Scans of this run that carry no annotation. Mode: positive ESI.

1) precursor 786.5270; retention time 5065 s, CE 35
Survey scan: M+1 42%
601.5923   100; 768.5136   4; 689.8907   3; 743.1899   2; 645.5391   2

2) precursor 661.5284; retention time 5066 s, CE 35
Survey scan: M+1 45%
643.7513   100; 643.0073   58; 184.1248   50; 563.3840   30; 644.8190   25; 649.5646   25; 584.8123   24; 589.5692   20; 645.7380   20; 547.5719   18; 527.2676   16; 467.3987   14; 497.3533   12; 479.1553   9; 281.0568   8; 495.5903   8; 576.9440   8; 560.5306   8; 288.2570   7; 520.8035   7; 523.5469   6; 650.4986   6

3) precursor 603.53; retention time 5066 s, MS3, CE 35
265.1810   100; 339.3709   32; 511.6331   19; 249.2298   16; 321.4245   15; 529.3879   11; 279.3983   10; 337.2713   7; 232.9346   7; 247.5322   5

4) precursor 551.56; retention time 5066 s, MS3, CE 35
238.9550   100; 211.1625   48; 341.2877   37; 321.5704   22; 325.3197   13; 220.6529   12; 167.9459   11; 418.3748   11; 286.6075   11; 267.3011   10; 249.1696   9; 221.2988   8; 241.4962   5; 239.5967   3

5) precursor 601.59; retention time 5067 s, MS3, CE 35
265.2137   100; 389.4250   30; 317.4242   28; 235.2100   22; 233.2147   13

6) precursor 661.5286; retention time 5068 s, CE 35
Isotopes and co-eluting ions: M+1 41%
643.8833   100; 573.4616   37; 617.6365   35; 643.1957   34; 501.3218   28; 502.3830   20; 577.6855   12; 520.3702   12; 473.0096   8; 513.5381   7; 545.7102   7; 410.9665   7; 419.2490   7; 489.3622   5; 463.2482   4

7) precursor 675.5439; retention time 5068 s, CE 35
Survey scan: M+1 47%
657.4442   100; 589.4244   34; 447.0651   10; 600.9283   9; 647.4807   8; 433.8759   5; 626.5762   4; 298.0184   4; 337.3796   3; 632.4231   3; 349.2525   3

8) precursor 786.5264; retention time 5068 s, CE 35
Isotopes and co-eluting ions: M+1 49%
601.5012   100

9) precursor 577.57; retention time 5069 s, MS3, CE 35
265.2767   100; 237.2504   30; 503.5512   19; 247.2448   18; 321.2487   15; 521.3855   15; 239.0862   9; 295.2825   7; 249.2127   6; 297.2643   6; 313.3658   5; 267.1949   5; 323.2820   4; 215.2858   4; 504.3381   4; 447.5569   4; 219.2493   4; 377.5649   4; 251.0704   2; 193.4174   2; 195.0236   2

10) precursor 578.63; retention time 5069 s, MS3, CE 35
265.6030   100; 237.3095   55; 188.2180   45; 238.1468   45; 313.9530   34; 266.4385   25; 504.6561   22; 342.7036   15; 219.0386   14; 239.5094   14; 293.2398   14; 240.4171   12; 247.0066   11; 179.0638   9; 422.0603   8; 295.1704   8; 503.5701   7; 267.2318   7; 282.7736   5; 187.1488   5

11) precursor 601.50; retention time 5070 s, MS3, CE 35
557.4596   100; 317.5822   86; 265.4059   80; 395.2499   76; 175.1055   66; 291.6923   50; 262.8890   41; 241.4119   25

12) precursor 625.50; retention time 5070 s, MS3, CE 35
341.4438   100; 293.6763   4; 339.5311   4; 257.3440   3; 300.3516   2; 225.2560   2

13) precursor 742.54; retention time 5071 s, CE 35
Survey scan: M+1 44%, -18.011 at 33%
601.5873   100

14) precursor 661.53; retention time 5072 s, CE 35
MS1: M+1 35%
643.3773   100; 184.0160   38; 645.7825   28; 615.3622   27; 383.8110   15; 608.5298   14; 601.3133   13; 572.6243   12; 603.1855   11; 515.1074   11; 328.7606   10; 454.3148   9; 300.2167   8; 383.0626   8; 303.1789   8; 577.7368   8; 623.3202   7; 320.3531   6; 486.1847   6; 578.5883   6; 296.1945   5; 263.9777   5

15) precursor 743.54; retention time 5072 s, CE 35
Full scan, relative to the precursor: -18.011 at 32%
602.5969   100; 601.6668   29; 586.1658   3; 679.6295   3; 684.0811   3

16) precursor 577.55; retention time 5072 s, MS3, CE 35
265.3607   100; 247.3972   55; 237.3864   44; 321.2316   39; 503.6858   30; 341.3677   24; 267.3157   22; 221.1547   18; 219.5163   14; 239.0492   13; 462.0582   13; 195.1740   11; 249.1256   10; 297.2104   10; 163.1237   8; 319.4388   7; 285.5110   7; 339.0638   7; 215.2990   6; 313.5420   4; 173.0846   4; 201.1642   4

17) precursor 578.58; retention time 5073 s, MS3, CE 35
265.3380   100; 504.4485   28; 248.1614   15; 239.1646   13; 405.6058   12; 219.1054   11; 278.1148   9; 267.1187   9; 303.6715   9; 237.3923   8; 369.0403   8; 190.6115   7; 268.2965   6; 266.3311   5; 503.6290   4; 297.6760   4; 238.2393   4; 293.5520   3; 419.7304   3; 247.2618   3; 522.4255   3; 215.1783   3

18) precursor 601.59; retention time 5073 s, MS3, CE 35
339.4135   100; 263.2569   95; 527.5345   83; 319.2344   80; 265.1121   58; 341.3813   44; 397.4434   29; 173.1511   29; 301.6168   27; 245.2720   25; 239.3557   16; 421.5646   15; 202.6138   15; 371.5029   14; 273.0878   13; 261.2588   12; 193.5679   12; 337.4467   11; 499.2973   10; 207.1682   9; 243.2820   9; 321.4522   8

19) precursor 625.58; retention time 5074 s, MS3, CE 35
341.4447   100; 339.4241   14; 267.3610   10; 241.1842   4; 239.2389   4; 313.3185   4; 207.4473   3; 551.7936   2

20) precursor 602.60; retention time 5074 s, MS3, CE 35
528.5833   100; 319.0390   69; 515.2687   64; 510.7923   61; 264.6021   54; 284.1767   52; 247.3344   38; 295.9858   38; 202.2650   33; 302.6223   25; 266.2643   24; 225.5537   22; 227.2119   20; 317.5621   15; 488.8018   13; 546.4501   11

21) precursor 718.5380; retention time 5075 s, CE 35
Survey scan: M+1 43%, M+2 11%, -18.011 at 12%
578.5845   100; 577.5400   91; 701.1254   3

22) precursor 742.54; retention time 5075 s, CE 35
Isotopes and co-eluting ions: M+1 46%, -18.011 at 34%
601.5367   100

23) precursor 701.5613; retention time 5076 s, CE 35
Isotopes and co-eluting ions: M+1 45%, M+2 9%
364.2914   100; 683.3914   25; 365.2613   14; 338.3174   12; 337.3107   7; 362.7518   6; 575.6284   6; 560.6842   3; 692.0641   3; 642.4183   3; 573.4221   2; 684.2938   2

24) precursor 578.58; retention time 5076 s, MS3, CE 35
265.4995   100; 266.7234   46; 322.3613   38; 239.2367   27; 247.4411   26; 199.9679   20; 297.4614   19; 163.1498   16; 503.6130   12; 250.2995   10; 413.2853   9; 321.3631   6

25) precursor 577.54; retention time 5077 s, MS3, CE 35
265.3058   100; 313.6102   36; 503.3956   32; 522.0599   32; 405.7727   30; 247.4513   24; 267.1812   14; 296.0023   12; 237.1330   11; 321.4371   9; 223.1224   9; 341.2864   7; 203.2048   7; 263.1521   6; 239.4731   6

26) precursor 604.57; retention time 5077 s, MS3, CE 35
266.3032   100; 265.2045   96; 197.4031   46; 321.8038   27; 286.5457   26; 548.1387   12; 247.3995   12; 248.1830   12; 339.3660   10; 205.2049   8; 237.2326   7; 512.6193   7

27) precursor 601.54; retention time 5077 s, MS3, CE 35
319.2935   100; 545.3745   44; 265.3628   44; 583.4207   35; 247.4070   32; 313.1320   32; 245.4002   31; 527.6043   28; 225.3757   25; 317.2589   24; 339.2811   23; 191.1801   20; 263.6356   15; 271.5088   9; 329.8882   9; 285.2346   7; 215.2417   7

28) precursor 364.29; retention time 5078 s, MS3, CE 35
266.3793   100; 267.3354   4

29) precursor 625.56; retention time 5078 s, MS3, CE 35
341.3058   100; 395.4069   14; 267.1068   9; 234.9438   4; 211.2267   4; 187.2793   3; 257.2812   3; 269.1235   3; 225.0721   2; 198.8578   2; 213.0972   2; 265.3310   2

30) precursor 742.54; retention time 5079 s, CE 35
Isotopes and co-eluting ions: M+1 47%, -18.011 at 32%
601.5649   100

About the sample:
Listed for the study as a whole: food metagenome, blank sample
Acquired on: LTQ-FT (Thermo Fisher Scientific)
Sample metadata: food: Cheeses (processed); organism: food metagenome
Dataset: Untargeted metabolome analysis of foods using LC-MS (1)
